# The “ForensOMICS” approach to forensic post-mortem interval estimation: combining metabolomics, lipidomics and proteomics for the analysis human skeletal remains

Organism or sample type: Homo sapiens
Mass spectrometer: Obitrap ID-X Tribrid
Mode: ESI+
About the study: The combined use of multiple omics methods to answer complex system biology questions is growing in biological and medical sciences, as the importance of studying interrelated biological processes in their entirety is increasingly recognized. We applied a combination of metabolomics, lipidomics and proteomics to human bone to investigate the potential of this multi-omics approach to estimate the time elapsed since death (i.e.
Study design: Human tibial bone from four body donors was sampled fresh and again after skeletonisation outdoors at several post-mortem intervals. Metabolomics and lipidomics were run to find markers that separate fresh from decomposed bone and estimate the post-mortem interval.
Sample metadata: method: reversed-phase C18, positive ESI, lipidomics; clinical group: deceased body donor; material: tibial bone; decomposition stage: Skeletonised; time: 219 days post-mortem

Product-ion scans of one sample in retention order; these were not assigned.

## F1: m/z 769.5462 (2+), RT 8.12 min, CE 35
#m/e|I
133.0855|10000
173.4559|4312
173.4658|4087
177.1117|4255
221.1380|2947
229.6511|1132
341.3409|997
761.0372|986
769.5457|2507
960.5883|1032

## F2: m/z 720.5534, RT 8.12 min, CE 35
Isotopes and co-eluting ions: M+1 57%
#m/e|I
83.0856|219
95.0858|785
97.1015|299
109.1015|467
111.1171|222
137.1327|284
220.7436|205
299.2594|316
523.5128|350
579.5381|10000

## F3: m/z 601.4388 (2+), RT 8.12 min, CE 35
#m/e|I
117.0908|1577
133.0855|10000
134.0890|1761
173.4573|8052
173.4670|3101
177.1117|3975
221.1382|2472
221.6394|1294
417.2581|1270
965.7195|1479

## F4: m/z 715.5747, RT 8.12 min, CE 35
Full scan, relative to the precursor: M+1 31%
#m/e|I
89.0601|236
95.0859|291
105.0701|366
206.1912|372
217.1960|338
234.2227|10000
364.3597|760
556.5480|8677
574.5584|1748
697.5668|401

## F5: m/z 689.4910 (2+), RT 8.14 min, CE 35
#m/e|I
147.3596|223
151.0611|10000
173.4579|336
691.5184|775

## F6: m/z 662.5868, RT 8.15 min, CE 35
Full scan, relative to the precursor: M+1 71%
#m/e|I
266.1452|114
336.3254|451
337.6541|126
353.3536|213
356.4212|125
435.8117|119
439.2028|121
562.8281|116
617.5973|573
662.5863|10000

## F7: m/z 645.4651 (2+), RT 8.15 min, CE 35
#m/e|I
121.1007|2250
147.3537|2228
147.3637|2223
173.4571|3948
187.0749|4214
225.0906|10000
227.1060|2610
251.1062|5107
647.4578|7930
647.6199|7251

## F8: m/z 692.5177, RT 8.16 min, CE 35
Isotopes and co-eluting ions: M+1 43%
#m/e|I
110.0343|232
151.0611|10000
152.0580|281
152.0644|1711
164.0195|228
577.5192|375
692.5186|202

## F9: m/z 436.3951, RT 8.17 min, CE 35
#m/e|I
71.0852|219
87.0436|169
89.0593|399
101.8506|161
149.0228|394
195.1218|453
209.1014|161
247.7705|172
419.3730|215
436.3931|10000

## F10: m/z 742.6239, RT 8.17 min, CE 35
#m/e|I
165.0910|2388
229.1475|2192
264.2678|3479
311.2941|4705
347.8888|2402
374.7171|2014
633.6003|2537
737.9589|2471
739.3044|2837
742.6323|10000

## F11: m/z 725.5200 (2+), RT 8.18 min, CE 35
#m/e|I
133.0855|10000
173.4605|9648
177.1118|6187
199.1250|1410
221.1378|2411
341.3417|1976
385.3678|2183
717.5082|2034
725.5215|1868
1092.6667|1382

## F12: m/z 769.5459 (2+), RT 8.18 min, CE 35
#m/e|I
133.0855|10000
173.4589|7676
173.4681|1381
175.0957|1125
177.1117|5488
221.1381|2235
341.3405|1124
385.3672|1348
761.5353|1652
769.5432|1765
